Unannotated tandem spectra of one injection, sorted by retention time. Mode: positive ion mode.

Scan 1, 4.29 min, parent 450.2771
101.056 6
121.070 7
125.096 14
151.056 6
190.105 6
199.081 6
227.127 62
228.127 7
236.127 6
245.138 31
266.087 6
397.225 19
398.228 9
415.230 100
416.238 14
433.202 8
447.108 6
447.269 6

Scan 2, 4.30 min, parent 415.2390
97.061 7
109.101 7
123.042 7
125.094 7
133.090 7
143.106 7
153.090 7
171.104 17
172.102 7
189.112 19
193.119 8
216.119 7
227.128 29
233.121 7
354.308 7
395.219 8
413.211 10
415.234 100

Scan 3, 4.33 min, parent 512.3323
143.090 7
175.032 8
183.070 10
201.080 22
202.079 8
219.088 24
237.101 15
327.181 11
345.192 18
346.203 11
363.206 100
364.206 24
367.181 8
377.220 8
381.223 14
431.238 7
489.313 13
490.314 8

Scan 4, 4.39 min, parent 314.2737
105.034 16
123.119 12
143.066 10
146.098 10
149.058 39
154.034 12
157.085 11
168.116 10
189.116 10
192.141 10
235.089 11
251.072 12
263.173 11
276.235 12
278.246 100
279.248 31
295.199 11
296.260 13

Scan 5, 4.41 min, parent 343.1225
125.024 5
133.065 4
135.046 4
153.018 14
163.074 16
171.104 5
181.012 9
228.122 4
239.105 3
249.185 5
267.065 4
267.194 5
270.054 6
284.059 3
285.082 5
313.070 9
328.102 4
343.118 100

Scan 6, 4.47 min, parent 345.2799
105.032 5
106.038 4
109.102 3
125.109 3
137.097 3
149.132 4
155.102 3
159.104 2
162.041 2
163.077 14
175.114 4
226.216 100
227.219 19
228.216 3
293.210 3
299.272 5
311.227 3
345.275 41

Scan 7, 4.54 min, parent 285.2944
95.083 6
103.074 6
106.085 18
109.103 9
115.955 6
118.076 7
125.097 5
152.054 6
153.123 6
177.127 6
215.030 7
226.185 6
233.054 7
240.233 100
241.242 14
261.237 6
278.130 6
279.124 9

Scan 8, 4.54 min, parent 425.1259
151.105 8
163.030 8
207.142 9
240.231 27
241.236 16
275.118 12
278.134 9
301.066 10
301.139 9
313.202 9
382.289 9
410.096 12
421.031 9
422.232 11
423.105 10
423.218 8
423.290 12
425.122 100

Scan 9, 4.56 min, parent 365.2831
99.047 17
125.097 18
126.052 39
143.116 21
182.955 18
195.104 23
209.121 20
223.167 17
232.002 18
240.232 55
247.112 20
262.213 100
263.217 35
307.270 86
308.273 31
322.298 22
345.246 30
362.767 30

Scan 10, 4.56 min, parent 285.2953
106.087 28
121.105 23
137.057 22
144.067 20
144.994 18
157.027 17
162.097 19
168.183 18
210.186 22
215.199 17
240.234 100
240.787 18
245.041 20
246.129 18
260.785 19
264.131 22
266.181 21
270.140 22

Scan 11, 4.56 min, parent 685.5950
99.039 7
183.174 11
191.772 8
221.137 6
228.148 6
240.233 100
241.235 14
287.042 6
343.297 60
347.226 7
361.174 7
365.141 6
365.262 7
367.268 6
383.180 6
443.122 6
466.693 7
668.907 6

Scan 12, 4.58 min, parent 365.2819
106.073 6
126.054 6
128.070 6
149.132 5
156.080 8
157.119 9
175.111 7
175.140 6
183.103 6
191.136 5
211.132 5
240.231 7
262.215 19
263.222 5
307.274 16
318.256 5
363.252 5
365.277 100

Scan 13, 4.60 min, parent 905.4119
157.107 90
159.124 81
185.135 77
231.097 74
261.087 77
334.206 84
336.693 87
337.200 77
357.135 74
461.143 77
564.575 71
614.271 74
647.870 84
671.297 74
674.281 87
760.354 87
767.228 77
817.349 100

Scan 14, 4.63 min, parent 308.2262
120.059 73
125.064 92
135.100 77
142.076 92
147.111 81
163.147 100
186.995 96
189.113 92
200.084 73
203.056 85
245.907 73
245.957 73
255.076 77
306.249 73

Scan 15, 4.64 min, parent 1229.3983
182.128 3
265.137 3
313.110 3
331.233 3
351.187 4
395.074 35
396.080 5
410.097 24
411.091 5
425.120 100
426.124 28
427.123 8
436.099 3
827.250 68
828.253 32
829.265 11
830.253 4
872.706 3

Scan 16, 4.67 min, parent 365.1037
109.106 64
111.999 88
121.067 82
141.091 67
204.035 61
211.089 58
218.070 58
275.113 58
305.210 58
311.073 70
312.119 58
315.210 73
335.052 45
345.062 67
350.074 100
357.094 61
358.166 61
363.211 100

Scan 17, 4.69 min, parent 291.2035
97.067 5
97.098 8
111.078 10
112.988 6
119.086 5
127.158 5
128.068 6
135.114 7
140.998 6
141.126 5
194.106 5
201.106 5
273.189 100
274.192 32
275.182 8
288.290 10
289.176 8
289.294 42

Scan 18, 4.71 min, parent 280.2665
109.061 9
135.114 9
137.102 8
153.101 9
162.001 9
179.002 8
193.085 7
223.091 8
237.151 7
247.125 9
248.256 8
259.122 9
262.262 8
263.160 8
274.141 8
278.182 7
278.245 13
280.264 100

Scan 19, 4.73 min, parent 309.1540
107.051 42
115.055 37
128.061 49
130.038 31
131.053 36
133.066 32
137.062 70
147.045 38
161.059 55
162.066 100
179.070 52
185.100 35
215.111 32
227.070 32
235.073 36
255.104 75
267.098 31
307.185 44

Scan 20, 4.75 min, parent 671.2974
119.083 5
130.071 5
133.086 3
144.093 4
145.100 5
147.121 5
235.074 3
245.070 3
271.206 4
317.183 4
353.224 4
385.145 4
385.246 3
515.215 4
530.188 4
601.761 4
669.269 5
671.290 100

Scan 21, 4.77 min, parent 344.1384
105.034 38
155.070 77
163.026 27
163.076 100
164.073 30
196.083 22
214.095 21
240.231 63
251.080 64
252.080 52
255.055 26
273.079 25
279.197 24
282.086 29
291.070 28
291.200 26
316.150 24
323.163 23

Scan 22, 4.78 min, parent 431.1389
197.103 6
256.256 7
257.087 8
287.056 18
313.033 7
325.038 6
329.063 16
339.053 9
341.068 8
343.045 10
357.064 8
358.069 7
371.040 8
373.057 6
386.064 11
387.058 8
401.086 6
431.133 100

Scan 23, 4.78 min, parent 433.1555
165.054 14
211.022 14
261.075 13
287.055 19
289.068 16
302.040 13
317.067 16
327.049 14
329.063 15
339.049 14
342.032 13
345.059 45
346.059 21
360.085 17
387.072 21
403.101 20
418.123 20
431.132 100

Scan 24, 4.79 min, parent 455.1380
109.067 28
146.102 29
183.028 25
183.146 27
215.138 28
245.038 29
252.242 34
257.195 33
260.137 32
301.187 28
317.186 27
351.145 27
423.068 49
424.072 29
425.085 48
440.103 63
441.114 32
453.113 100

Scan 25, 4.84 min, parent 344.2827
101.064 8
105.035 21
115.090 10
137.058 8
147.114 9
163.076 43
164.081 9
195.173 10
210.183 9
240.232 17
285.102 10
285.205 18
291.196 12
297.174 9
303.178 10
304.138 9
311.150 9
344.279 100

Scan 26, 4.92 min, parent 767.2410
138.070 4
201.126 3
215.147 3
265.073 3
312.182 3
333.934 3
340.117 3
365.062 28
366.064 12
367.072 5
368.080 3
373.148 3
393.220 8
395.109 100
395.271 3
396.114 32
397.117 4
413.117 3

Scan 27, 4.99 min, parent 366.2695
95.085 11
107.070 11
110.074 11
119.085 12
139.067 10
140.982 12
141.126 11
147.056 13
149.095 12
175.920 11
197.050 10
205.121 10
210.109 18
219.136 15
292.191 10
348.252 100
349.257 36
364.291 11

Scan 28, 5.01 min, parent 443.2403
122.106 18
141.168 19
184.057 17
204.114 17
221.093 18
240.004 18
300.098 17
325.135 23
341.164 65
342.000 20
342.165 31
348.739 27
357.121 18
359.146 20
371.138 31
386.163 76
415.203 100
416.205 20

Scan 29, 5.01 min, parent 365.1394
105.072 8
107.070 7
170.087 7
199.070 8
209.115 8
227.059 9
227.218 7
246.179 8
251.116 8
275.202 7
288.144 9
288.938 9
324.060 8
329.195 8
348.253 33
349.254 14
363.182 7
365.135 100

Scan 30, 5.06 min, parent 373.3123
98.060 11
100.880 4
119.087 4
123.044 4
137.055 5
155.107 5
179.109 4
229.147 4
251.135 4
254.249 100
255.251 21
301.218 4
313.212 4
327.299 4
335.076 4
345.196 4
353.235 4
354.208 4

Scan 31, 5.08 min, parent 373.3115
95.108 3
145.077 3
149.061 3
180.177 3
183.173 3
233.155 3
237.105 3
245.163 4
246.123 3
254.248 100
254.286 3
255.250 11
285.196 3
307.186 3
328.309 3
355.057 3
356.215 4
373.307 58

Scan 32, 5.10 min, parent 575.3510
97.098 19
171.103 17
227.127 65
245.139 41
246.139 15
313.200 16
369.226 61
370.232 19
387.237 100
388.243 19
397.227 18
399.245 19
415.232 64
539.326 58
540.322 24
555.359 17
557.332 68
558.347 23

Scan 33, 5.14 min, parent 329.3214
98.988 4
107.087 4
135.082 4
149.060 16
150.980 4
159.137 5
181.156 4
193.082 4
199.112 4
262.770 5
263.189 5
268.264 100
269.263 15
279.227 5
280.212 4
288.894 4
291.091 5
305.300 4

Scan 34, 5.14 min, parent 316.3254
105.035 5
106.089 6
119.018 5
120.101 6
141.086 6
147.063 5
149.062 11
195.076 5
195.171 5
202.219 5
218.111 7
222.828 5
240.081 5
273.148 6
280.238 5
282.282 8
300.293 23
316.322 100

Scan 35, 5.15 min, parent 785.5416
211.206 2
268.264 100
269.267 17
270.267 3
371.327 79
372.330 20
437.194 2

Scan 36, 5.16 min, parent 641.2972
111.040 14
119.087 14
135.081 10
166.043 10
175.046 15
176.049 11
233.076 41
242.084 17
300.109 17
309.147 10
416.203 13
434.185 100
434.688 46
435.195 16
436.684 11
437.197 12
438.193 11
641.294 29

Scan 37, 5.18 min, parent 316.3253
102.093 5
105.035 12
119.087 5
135.079 6
136.983 5
147.005 5
149.060 10
149.097 6
185.121 7
218.120 7
223.166 5
227.005 5
245.222 5
261.225 6
279.235 5
300.290 7
300.838 6
316.321 100

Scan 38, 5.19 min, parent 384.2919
97.065 8
107.084 9
113.071 9
152.148 9
159.076 14
160.076 8
189.113 16
190.069 9
192.185 8
207.136 9
209.192 15
225.092 9
241.188 11
267.116 9
332.681 9
341.287 8
367.261 100
368.262 24

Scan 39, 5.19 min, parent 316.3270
95.085 13
105.033 16
106.085 12
149.061 100
150.029 14
171.101 18
196.102 16
197.103 18
201.160 13
223.137 13
259.096 14
271.150 18
274.144 14
278.036 17
281.214 12

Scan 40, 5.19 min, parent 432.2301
102.053 6
103.052 6
107.085 12
119.086 100
120.090 7
136.082 7
137.097 6
155.985 6
197.055 6
199.151 7
281.139 12
309.189 6
348.227 6
362.142 6
372.130 7
411.281 6
415.211 25
417.222 10

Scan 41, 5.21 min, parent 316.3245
105.034 3
113.022 3
118.037 3
149.059 10
150.060 4
154.098 5
167.113 3
178.168 3
195.143 4
215.141 4
233.069 4
245.048 4
253.137 4
274.187 6
286.183 3
298.124 4
306.204 6
316.321 100

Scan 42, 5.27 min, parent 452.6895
107.004 28
119.085 27
155.071 93
208.107 40
219.075 29
227.086 33
236.077 31
251.080 100
252.084 34
259.075 31
261.133 37
273.070 30
279.134 28
322.117 40
361.119 31
369.169 29
444.197 46
444.690 28

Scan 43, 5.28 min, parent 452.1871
111.047 6
127.075 9
155.072 13
179.040 7
182.058 7
251.082 22
263.128 6
271.147 7
273.059 13
274.076 7
340.174 7
368.155 6
444.200 16
445.235 6
445.690 6
449.124 8
450.163 7
452.183 100

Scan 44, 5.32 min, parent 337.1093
119.091 7
167.104 7
170.000 5
175.101 5
187.983 6
202.971 5
204.976 5
220.021 5
242.992 6
247.090 5
278.135 5
291.227 6
298.918 5
300.181 5
335.172 4
335.217 50
337.105 100

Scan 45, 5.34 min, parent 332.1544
105.034 30
149.060 100
150.063 13

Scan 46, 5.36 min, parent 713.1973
146.030 10
149.059 22
160.989 13
179.001 12
267.055 10
311.031 9
337.107 10
338.117 9
389.087 14
399.072 100
400.080 31
401.086 15
402.088 9
417.089 44
418.087 20
554.170 10
558.785 10
614.379 10

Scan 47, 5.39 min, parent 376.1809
105.035 23
106.037 3
119.031 3
149.060 100
150.063 15
151.062 4
173.115 3
175.111 3
188.065 3
226.221 3
249.142 3
268.170 3
293.174 3
297.150 3
337.104 3
366.686 3
371.180 3
373.173 4

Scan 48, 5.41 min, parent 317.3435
95.085 4
99.077 5
102.089 4
105.034 18
129.068 5
149.060 100
150.061 11
151.066 7
158.100 5
158.976 5
163.144 4
193.068 6
196.158 5
219.222 6
230.120 5
253.105 5
263.208 5
315.190 5

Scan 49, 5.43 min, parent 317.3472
105.034 9
119.087 7
127.115 6
141.963 6
142.169 6
149.060 100
150.064 18
153.162 6
175.111 6
179.144 6
192.100 6
207.134 7
217.170 6
241.182 6
245.228 14
273.040 6
283.181 7
294.917 6

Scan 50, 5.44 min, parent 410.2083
130.008 48
131.976 50
145.114 45
147.078 48
156.065 55
177.164 55
193.195 52
204.117 55
211.098 48
231.185 52
242.168 50
246.120 45
258.044 55
271.134 55
306.131 45
332.113 50
360.152 57
371.183 100

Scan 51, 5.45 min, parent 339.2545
123.038 4
159.963 4
163.076 4
206.079 5
210.778 4
212.089 4
213.086 4
241.970 5
247.116 4
261.190 4
265.136 6
275.163 4
292.202 4
314.110 4
321.240 4
337.104 100
337.229 4
339.251 41

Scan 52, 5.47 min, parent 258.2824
104.078 5
123.115 5
135.116 5
147.116 5
163.073 5
166.062 6
186.110 8
238.144 6
240.232 6
248.944 6
258.279 100

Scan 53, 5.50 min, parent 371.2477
93.068 8
125.096 11
127.114 13
131.107 8
153.089 10
171.101 43
189.114 19
190.116 9
194.913 8
233.218 7
245.160 8
256.062 8
279.198 7
311.125 7
330.181 8
355.267 8
369.176 8
371.243 100

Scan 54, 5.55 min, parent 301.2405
91.051 44
93.068 44
109.100 47
111.122 63
113.062 51
117.070 53
119.089 40
138.985 56
155.137 44
171.101 53
212.240 100
240.235 60
246.219 51
267.194 51
273.164 47
282.261 49
299.106 44
299.220 56

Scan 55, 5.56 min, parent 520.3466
98.985 7
109.106 6
125.001 10
153.022 6
163.080 6
163.111 7
180.087 6
184.072 100
185.081 7
185.143 6
199.140 6
264.245 6
293.212 9
321.171 6
338.268 8
489.343 6
517.323 7
520.343 72

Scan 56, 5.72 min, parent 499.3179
95.056 71
109.063 54
127.088 54
130.073 51
138.091 54
167.081 63
184.070 100
207.145 49
211.153 59
252.132 100
261.081 51
277.099 61
277.231 66
423.246 54
431.139 68
445.311 51
469.283 63
497.244 66

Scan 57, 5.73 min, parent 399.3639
91.055 4
133.084 4
135.081 8
159.073 7
177.114 5
191.108 5
199.149 4
209.114 6
241.148 4
251.164 7
296.295 100
297.299 22
298.303 4
322.695 4
325.153 5
329.231 4
353.183 4
383.297 7

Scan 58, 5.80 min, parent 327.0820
125.093 5
126.131 5
133.010 8
135.114 5
139.109 6
189.174 7
251.052 8
260.882 5
275.192 5
285.278 19
286.297 14
287.281 6
291.064 5
295.183 7
304.283 7
307.265 9
309.204 6
327.078 100

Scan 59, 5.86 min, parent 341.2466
101.951 23
105.031 39
109.991 24
111.082 25
119.085 23
138.089 100
139.096 34
144.046 30
152.065 33
163.075 41
217.173 22
219.208 23
260.166 22
282.292 23
296.294 28
299.172 22
312.196 26
339.113 31

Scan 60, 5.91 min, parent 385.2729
126.044 10
132.058 11
138.089 53
139.092 10
153.958 12
165.126 9
193.098 9
196.094 100
197.099 9
240.988 10
254.252 9
255.004 10
279.151 10
296.192 11
315.302 9
325.278 9
351.265 10
369.279 10

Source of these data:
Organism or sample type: Homo sapiens
MS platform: maXis
Material: skin swab
Title: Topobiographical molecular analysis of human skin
